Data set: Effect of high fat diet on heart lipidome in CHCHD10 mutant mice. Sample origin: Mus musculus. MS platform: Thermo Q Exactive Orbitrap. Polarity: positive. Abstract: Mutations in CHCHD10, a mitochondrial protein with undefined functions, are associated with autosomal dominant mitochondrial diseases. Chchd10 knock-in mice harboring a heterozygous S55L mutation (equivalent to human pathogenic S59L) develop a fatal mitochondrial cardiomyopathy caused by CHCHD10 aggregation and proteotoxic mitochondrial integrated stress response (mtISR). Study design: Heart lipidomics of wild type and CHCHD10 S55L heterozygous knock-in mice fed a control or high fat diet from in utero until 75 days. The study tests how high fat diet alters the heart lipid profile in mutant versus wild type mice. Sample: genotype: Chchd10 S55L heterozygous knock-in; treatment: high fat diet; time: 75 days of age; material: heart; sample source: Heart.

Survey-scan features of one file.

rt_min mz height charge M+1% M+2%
27.39 792.5529 9.4e5 1 53 -
27.39 808.5825 9.1e5 1 45 -
27.39 820.7383 8.7e5 1 59 -
27.39 903.7441 8.3e5 1 50 -
27.39 922.7843 7.1e5 - - -
27.39 877.7282 6.9e5 1 61 -
27.39 553.3903 6.5e5 1 28 -
27.39 812.6551 6.3e5 - - -
27.39 393.2975 5.9e5 1 23 -
27.39 577.5189 5.8e5 - - -
27.39 960.8932 5.8e5 1 58 -
27.39 603.5344 5.8e5 1 49 -
27.39 744.5539 5.8e5 - - -
27.39 958.8791 5.8e5 - - -
27.39 946.8778 5.4e5 - - -
27.39 870.7549 5.2e5 - - -
27.39 601.5189 5.0e5 1 43 -
27.39 787.6643 4.7e5 - - -
27.39 748.5273 4.7e5 - - -
27.39 888.8010 4.3e5 1 66 -
27.39 986.9093 4.3e5 1 68 -
27.39 944.8633 4.3e5 1 68 -
27.39 813.6865 4.1e5 - - -
27.39 948.8004 4.1e5 - - -
27.39 776.5579 4.0e5 - - -
27.39 972.8933 3.5e5 - - -
27.39 862.7860 3.5e5 - - -
27.39 814.6313 3.4e5 - - -
27.39 759.6367 3.3e5 - - -
27.39 933.7876 3.3e5 1 48 -
27.39 984.8936 3.1e5 - - -
27.39 844.7397 3.0e5 - - -
27.39 851.7114 2.9e5 - - -
27.39 752.5618 2.8e5 - - -
27.39 627.5344 2.8e5 - - -
27.39 935.8032 2.7e5 - - -
27.39 864.8007 2.7e5 - - -
27.39 746.5668 2.6e5 - - -
27.39 827.7104 2.5e5 1 53 -
27.39 605.5503 2.3e5 - - -
